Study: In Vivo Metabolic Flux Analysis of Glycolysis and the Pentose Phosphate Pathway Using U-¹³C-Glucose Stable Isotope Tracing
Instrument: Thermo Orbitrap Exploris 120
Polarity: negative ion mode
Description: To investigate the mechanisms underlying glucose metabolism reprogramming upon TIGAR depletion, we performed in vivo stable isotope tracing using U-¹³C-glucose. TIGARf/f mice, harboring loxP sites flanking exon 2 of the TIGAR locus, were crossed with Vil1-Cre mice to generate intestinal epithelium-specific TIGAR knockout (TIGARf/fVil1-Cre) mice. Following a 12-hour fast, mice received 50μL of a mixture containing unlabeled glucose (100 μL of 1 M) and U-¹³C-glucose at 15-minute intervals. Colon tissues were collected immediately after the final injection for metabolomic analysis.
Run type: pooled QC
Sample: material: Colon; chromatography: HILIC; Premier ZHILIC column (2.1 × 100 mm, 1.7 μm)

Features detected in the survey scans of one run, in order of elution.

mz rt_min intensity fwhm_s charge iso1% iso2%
107.0237 9.84 3.0e4 6 - - -
112.9992 9.86 4.1e4 1 - - -
90.0097 9.86 2.7e4 3 - - -
112.9992 9.87 4.1e4 1 - - -
82.0286 9.87 2.6e4 2 - - -
109.0155 9.88 7.2e4 6 - - -
92.0128 9.88 3.9e4 2 - - -
106.0284 9.88 2.7e4 3 - - -
108.0317 9.88 4.2e4 3 - - -
144.0315 9.89 6.7e4 3 - - -
112.9992 9.89 4.1e4 3 - - -
80.0015 9.89 1.3e5 4 - - -
104.0127 9.89 7.3e4 2 - - -
123.0185 9.90 3.8e4 2 - - -
90.0096 9.90 2.7e4 2 - - -
96.0202 9.90 1.3e5 2 - - -
104.0128 9.93 7.4e4 4 - - -
90.0097 9.93 2.6e4 4 - - -
96.0202 9.95 1.3e5 3 - - -
84.9906 9.95 1.2e5 4 - - -
80.0016 9.95 1.3e5 2 - - -
112.9992 9.97 4.2e4 2 - - -
119.0236 9.97 6.8e4 2 - - -
123.0185 9.97 3.8e4 3 - - -
92.0128 9.98 4.7e4 6 - - -
106.0284 9.98 2.8e4 5 - - -
80.0015 9.99 1.4e5 2 - - -
96.0202 9.99 1.4e5 2 - - -
104.0127 9.99 7.4e4 2 - - -
109.0154 9.99 7.2e4 2 - - -
120.0205 9.99 3.4e4 7 - - -
